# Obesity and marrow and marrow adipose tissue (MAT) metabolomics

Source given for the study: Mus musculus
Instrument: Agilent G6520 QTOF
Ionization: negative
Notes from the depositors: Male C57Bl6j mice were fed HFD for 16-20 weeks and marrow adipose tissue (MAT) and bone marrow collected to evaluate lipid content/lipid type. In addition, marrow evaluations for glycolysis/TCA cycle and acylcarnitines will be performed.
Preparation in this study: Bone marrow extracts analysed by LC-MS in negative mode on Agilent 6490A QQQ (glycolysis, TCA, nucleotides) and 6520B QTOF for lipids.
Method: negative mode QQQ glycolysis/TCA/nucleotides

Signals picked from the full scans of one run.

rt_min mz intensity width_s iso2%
10.83 253.009 1.3e3 9 -
10.83 346.879 1.0e3 68 -
10.83 289.094 9.2e2 16 -
10.83 319.092 8.2e2 25 -
10.83 504.276 7.8e2 8 -
10.85 211.933 1.3e3 120 -
10.85 333.111 1.1e3 33 -
10.86 290.909 1.4e3 114 -
10.86 318.068 1.4e3 14 -
10.86 501.265 1.2e3 6 -
10.86 444.236 1.1e3 21 -
10.88 311.910 1.3e3 23 -
10.88 340.038 9.5e2 18 -
10.88 252.979 9.2e2 10 -
10.88 445.228 8.3e2 12 -
10.90 431.182 1.2e3 39 -
10.93 415.182 9.9e2 17 -
10.93 241.221 8.1e2 14 -
10.95 391.121 1.0e3 84 -
10.95 332.113 8.1e2 6 -
10.95 280.987 8.0e2 28 -
10.96 212.931 1.1e3 35 -
10.96 330.979 1.0e3 9 -
10.96 235.924 8.0e2 46 -
10.96 500.258 8.0e2 5 -
10.98 119.026 9.2e2 12 -
10.98 530.300 8.0e2 10 -
10.98 290.077 7.8e2 9 -
11.00 423.096 9.5e2 53 -
11.00 270.908 8.3e2 13 -
11.01 543.289 9.2e2 78 -
11.01 313.912 8.9e2 26 -
11.03 297.031 9.7e2 23 -
11.06 257.931 1.3e3 22 -
11.06 421.221 8.8e2 10 -
11.10 270.902 1.0e3 26 -
11.10 471.259 1.0e3 26 -
11.10 193.054 9.2e2 9 -
11.11 473.258 9.4e2 19 -
11.11 315.114 8.0e2 15 -
11.11 624.323 8.0e2 48 -
11.13 431.176 1.0e3 5 -
11.13 346.881 9.8e2 23 -
11.13 132.870 9.2e2 39 -
11.13 516.276 8.5e2 45 -
11.13 359.109 8.2e2 11 -
11.13 511.285 8.1e2 19 -
11.15 290.910 1.2e3 15 -
11.15 415.180 9.3e2 13 -
11.15 664.338 8.1e2 45 -
11.16 445.229 1.1e3 25 -
11.16 265.149 7.9e2 66 -
11.18 444.237 1.1e3 11 -
11.18 530.303 9.0e2 13 -
11.18 374.146 8.7e2 42 -
11.18 499.275 7.8e2 11 -
11.20 263.057 1.1e3 15 -
11.20 195.037 1.1e3 19 -
11.20 421.231 8.3e2 4 -
11.21 330.977 1.3e3 19 -
11.21 330.087 1.1e3 53 -
11.21 275.057 9.5e2 16 -
11.21 505.276 9.3e2 32 -
11.21 543.287 9.3e2 21 -
11.23 531.290 1.3e3 36 -
11.23 514.281 9.4e2 18 -
11.25 314.908 1.6e3 109 -
11.25 259.927 8.1e2 11 -
11.26 488.275 1.5e3 36 -
11.26 473.252 8.0e2 9 -
11.28 474.239 1.0e3 12 -
11.30 326.025 1.7e3 43 -
11.31 335.905 9.7e2 76 -
11.31 459.211 7.8e2 14 -
11.33 623.324 1.5e3 92 -
11.33 306.063 8.9e2 41 -
11.35 431.183 1.2e3 33 -
11.35 297.030 1.2e3 36 -
11.35 471.260 9.9e2 11 -
11.35 128.034 9.3e2 43 -
11.35 333.110 9.2e2 29 -
11.35 423.098 9.0e2 12 -
11.35 462.272 8.4e2 7 -
11.36 318.070 1.2e3 54 -
11.36 257.929 1.0e3 23 -
11.36 193.056 9.6e2 30 -
11.38 415.179 1.1e3 14 -
11.38 348.095 8.2e2 16 -
11.39 671.339 8.6e2 60 -
11.41 501.271 1.7e3 12 -
11.41 211.934 1.2e3 31 -
11.41 263.060 1.1e3 19 -
11.41 391.121 9.4e2 36 -
11.43 460.234 8.3e2 25 -
11.48 195.037 1.4e3 26 -
11.48 358.160 1.1e3 47 -
11.48 474.247 1.0e3 53 -
11.48 337.901 8.6e2 41 -
11.49 502.253 1.3e3 11 -
11.49 473.253 1.0e3 8 -
